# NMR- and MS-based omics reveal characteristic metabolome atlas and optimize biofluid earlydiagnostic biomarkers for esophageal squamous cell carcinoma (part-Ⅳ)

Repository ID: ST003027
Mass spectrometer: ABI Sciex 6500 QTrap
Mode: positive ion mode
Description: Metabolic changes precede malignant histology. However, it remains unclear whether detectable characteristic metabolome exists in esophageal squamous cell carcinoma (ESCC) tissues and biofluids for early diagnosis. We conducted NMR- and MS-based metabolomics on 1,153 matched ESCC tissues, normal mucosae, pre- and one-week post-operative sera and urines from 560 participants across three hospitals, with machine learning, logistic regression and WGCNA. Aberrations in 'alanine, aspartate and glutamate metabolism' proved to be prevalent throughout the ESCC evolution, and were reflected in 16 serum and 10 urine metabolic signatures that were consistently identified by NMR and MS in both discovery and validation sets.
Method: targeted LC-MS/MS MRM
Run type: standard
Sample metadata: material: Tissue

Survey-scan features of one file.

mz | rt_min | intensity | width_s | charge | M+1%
253.200 | 0.09 | 9.8e2 | 4 | - | -
253.200 | 0.13 | 1.4e3 | 2 | - | -
147.045 | 0.17 | 6.0e5 | 12 | - | -
331.227 | 0.27 | 3.6e4 | 4 | - | -
253.200 | 0.58 | 1.6e3 | 5 | - | -
163.124 | 0.86 | 3.1e5 | 4 | - | -
163.124 | 0.95 | 3.2e5 | 6 | - | -
301.180 | 0.97 | 6.1e4 | 12 | - | -
188.130 | 0.99 | 4.3e3 | 8 | - | -
253.200 | 0.99 | 1.6e3 | 8 | - | -
109.300 | 1.04 | 4.3e3 | 5 | - | -
331.227 | 1.06 | 1.1e5 | 7 | - | -
188.130 | 1.23 | 4.3e3 | 8 | - | -
188.130 | 1.59 | 4.0e3 | 7 | - | -
147.045 | 1.90 | 3.9e5 | 9 | - | -
188.130 | 1.94 | 3.3e3 | 12 | - | -
188.130 | 2.28 | 3.3e3 | 7 | - | -
134.060 | 2.30 | 5.4e3 | 8 | - | -
150.078 | 2.31 | 4.3e5 | 4 | - | -
134.060 | 2.40 | 2.8e3 | 4 | - | -
163.124 | 2.45 | 3.2e5 | 5 | - | -
188.130 | 2.63 | 2.3e3 | 10 | - | -
134.060 | 2.76 | 4.7e3 | 6 | - | -
153.024 | 2.88 | 2.1e5 | 6 | - | -
134.060 | 2.89 | 1.9e3 | 7 | - | -
123.070 | 3.02 | 3.7e3 | 4 | - | -
123.070 | 3.16 | 4.3e3 | 8 | - | -
134.060 | 3.22 | 3.8e3 | 11 | - | -
134.060 | 3.54 | 6.3e3 | 4 | - | -
123.070 | 3.73 | 4.3e3 | 4 | - | -
119.040 | 3.82 | 2.1e3 | 4 | - | -
134.060 | 3.92 | 2.2e3 | 6 | - | -
119.040 | 4.32 | 2.1e3 | 8 | - | -
119.040 | 4.61 | 1.7e3 | 7 | - | -
119.040 | 4.85 | 4.9e3 | 7 | - | -
119.040 | 5.17 | 5.8e3 | 6 | - | -
120.200 | 7.01 | 5.3e3 | 16 | - | -
120.200 | 7.32 | 6.3e3 | 11 | - | -
120.200 | 7.89 | 5.7e3 | 8 | - | -
147.300 | 7.98 | 3.0e2 | 7 | - | -
120.200 | 8.21 | 7.3e3 | 6 | - | -
44.200 | 8.37 | 6.7e2 | 6 | - | -
120.200 | 8.58 | 3.0e3 | 5 | - | -
44.200 | 8.77 | 1.3e3 | 7 | - | -
104.071 | 9.10 | 1.6e5 | 8 | - | -
44.200 | 9.27 | 1.3e3 | 7 | - | -
58.200 | 9.45 | 1.4e3 | 6 | - | -
104.071 | 9.82 | 1.6e5 | 4 | - | -
58.200 | 9.85 | 6.8e2 | 12 | - | -
104.071 | 9.95 | 1.1e5 | 43 | - | -
58.200 | 10.18 | 8.6e2 | 4 | - | -
58.200 | 10.52 | 8.6e2 | 6 | - | -
58.200 | 10.75 | 8.6e2 | 7 | - | -
104.071 | 11.23 | 1.2e5 | 7 | - | -
